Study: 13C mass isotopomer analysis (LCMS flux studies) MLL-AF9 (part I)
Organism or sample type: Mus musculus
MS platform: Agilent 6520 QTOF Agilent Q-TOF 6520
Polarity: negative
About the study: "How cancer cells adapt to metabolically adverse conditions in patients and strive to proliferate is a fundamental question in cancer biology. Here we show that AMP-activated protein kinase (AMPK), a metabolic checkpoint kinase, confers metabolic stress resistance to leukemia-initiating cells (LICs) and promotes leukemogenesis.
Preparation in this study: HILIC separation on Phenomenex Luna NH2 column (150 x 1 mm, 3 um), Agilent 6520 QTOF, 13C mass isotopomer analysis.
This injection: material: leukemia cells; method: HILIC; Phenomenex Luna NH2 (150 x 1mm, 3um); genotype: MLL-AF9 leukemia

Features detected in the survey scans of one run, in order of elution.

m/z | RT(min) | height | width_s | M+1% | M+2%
847.637 | 7.05 | 2.8e3 | 26 | - | -
289.058 | 7.05 | 2.1e3 | 63 | - | -
461.203 | 7.05 | 1.3e3 | 14 | - | -
678.551 | 7.05 | 1.3e3 | 6 | - | -
221.090 | 7.06 | 2.0e3 | 16 | - | -
850.507 | 7.08 | 2.0e3 | 10 | - | -
503.100 | 7.08 | 1.6e3 | 11 | - | -
728.530 | 7.10 | 1.5e3 | 19 | - | -
693.324 | 7.10 | 1.4e3 | 13 | 45 | -
826.576 | 7.11 | 1.8e3 | 6 | - | -
173.116 | 7.11 | 1.5e3 | 24 | - | -
748.533 | 7.13 | 1.4e3 | 55 | - | -
847.647 | 7.15 | 3.0e3 | 8 | - | -
720.494 | 7.16 | 2.0e3 | 99 | - | -
465.155 | 7.18 | 4.4e3 | 37 | - | -
316.115 | 7.20 | 3.4e3 | 35 | - | -
294.070 | 7.20 | 3.3e3 | 28 | - | -
579.078 | 7.20 | 2.1e3 | 67 | - | -
187.106 | 7.20 | 2.0e3 | 20 | - | -
869.583 | 7.20 | 1.4e3 | 9 | - | -
827.583 | 7.20 | 1.3e3 | 13 | - | -
751.552 | 7.20 | 1.3e3 | 74 | - | -
844.571 | 7.21 | 3.3e3 | 104 | - | -
678.541 | 7.21 | 1.3e3 | 7 | - | -
144.101 | 7.21 | 1.2e3 | 7 | - | -
196.028 | 7.25 | 2.3e3 | 17 | - | -
289.057 | 7.25 | 1.8e3 | 30 | - | -
152.001 | 7.25 | 1.5e3 | 14 | - | -
688.612 | 7.25 | 1.2e3 | 6 | - | -
762.519 | 7.26 | 3.2e3 | 122 | 61 | -
536.503 | 7.26 | 2.0e3 | 63 | - | -
597.528 | 7.28 | 3.0e3 | 62 | - | -
750.550 | 7.28 | 2.0e3 | 31 | - | -
251.103 | 7.28 | 2.0e3 | 17 | - | -
788.529 | 7.28 | 1.8e3 | 86 | - | -
866.570 | 7.28 | 1.8e3 | 56 | - | -
600.510 | 7.28 | 1.7e3 | 55 | 36 | -
172.060 | 7.28 | 1.4e3 | 18 | - | -
687.610 | 7.28 | 1.3e3 | 55 | - | -
251.101 | 7.31 | 1.6e3 | 10 | - | -
812.526 | 7.31 | 1.5e3 | 38 | - | -
909.575 | 7.31 | 1.4e3 | 20 | - | -
382.113 | 7.31 | 1.3e3 | 26 | - | -
683.576 | 7.33 | 1.7e3 | 13 | - | -
730.474 | 7.33 | 1.7e3 | 19 | - | -
871.680 | 7.36 | 1.5e3 | 42 | - | -
193.054 | 7.36 | 1.2e3 | 49 | - | -
852.595 | 7.36 | 1.2e3 | 6 | - | -
806.516 | 7.40 | 3.1e3 | 11 | - | -
855.560 | 7.40 | 2.2e3 | 30 | - | -
274.051 | 7.40 | 1.7e3 | 34 | - | -
401.048 | 7.40 | 1.2e3 | 83 | - | -
907.585 | 7.41 | 4.2e3 | 26 | 60 | -
833.524 | 7.41 | 1.5e3 | 62 | - | -
832.523 | 7.41 | 1.5e3 | 28 | - | -
893.574 | 7.41 | 1.3e3 | 9 | - | -
286.977 | 7.45 | 4.5e3 | 18 | - | -
599.501 | 7.45 | 3.0e3 | 66 | - | -
685.598 | 7.45 | 2.0e3 | 63 | - | -
119.036 | 7.46 | 3.7e3 | 40 | - | -
704.455 | 7.46 | 2.6e3 | 20 | - | -
183.961 | 7.46 | 2.2e3 | 16 | - | -
406.156 | 7.46 | 2.1e3 | 37 | - | -
391.290 | 7.46 | 1.9e3 | 8 | - | -
134.893 | 7.46 | 1.3e3 | 50 | - | -
826.587 | 7.48 | 2.9e3 | 58 | - | -
749.080 | 7.48 | 2.6e3 | 10 | 26 | 37
183.962 | 7.48 | 2.3e3 | 22 | - | -
250.029 | 7.48 | 1.9e3 | 14 | - | -
815.554 | 7.48 | 1.5e3 | 36 | - | -
936.686 | 7.48 | 1.2e3 | 18 | - | -
628.544 | 7.48 | 1.2e3 | 33 | - | -
79.957 | 7.50 | 3.9e3 | 18 | - | -
624.065 | 7.50 | 2.4e3 | 11 | 23 | -
588.529 | 7.50 | 1.9e3 | 85 | - | -
771.061 | 7.50 | 1.5e3 | 13 | - | -
374.036 | 7.50 | 1.3e3 | 10 | - | -
874.098 | 7.50 | 1.2e3 | 10 | - | -
891.585 | 7.51 | 2.7e3 | 29 | 62 | -
870.578 | 7.51 | 1.4e3 | 58 | - | -
631.138 | 7.51 | 1.4e3 | 16 | - | -
586.525 | 7.53 | 3.1e3 | 84 | - | -
807.516 | 7.53 | 2.7e3 | 35 | - | -
417.999 | 7.53 | 2.0e3 | 18 | - | -
820.631 | 7.53 | 1.8e3 | 15 | - | -
543.014 | 7.53 | 1.5e3 | 15 | - | -
261.059 | 7.53 | 1.4e3 | 6 | - | -
537.006 | 7.53 | 1.4e3 | 11 | - | -
683.586 | 7.55 | 1.7e3 | 19 | - | -
235.181 | 7.55 | 1.4e3 | 39 | - | -
271.150 | 7.55 | 1.3e3 | 32 | - | -
867.579 | 7.56 | 2.8e3 | 35 | 75 | 93
827.592 | 7.56 | 1.6e3 | 48 | - | -
679.538 | 7.56 | 1.4e3 | 19 | - | -
466.156 | 7.56 | 1.3e3 | 9 | - | -
230.985 | 7.58 | 1.3e3 | 33 | - | -
649.474 | 7.60 | 1.5e3 | 50 | 43 | -
585.520 | 7.61 | 2.7e3 | 76 | - | -
806.511 | 7.63 | 4.5e3 | 14 | - | -
584.517 | 7.66 | 5.2e3 | 77 | - | -
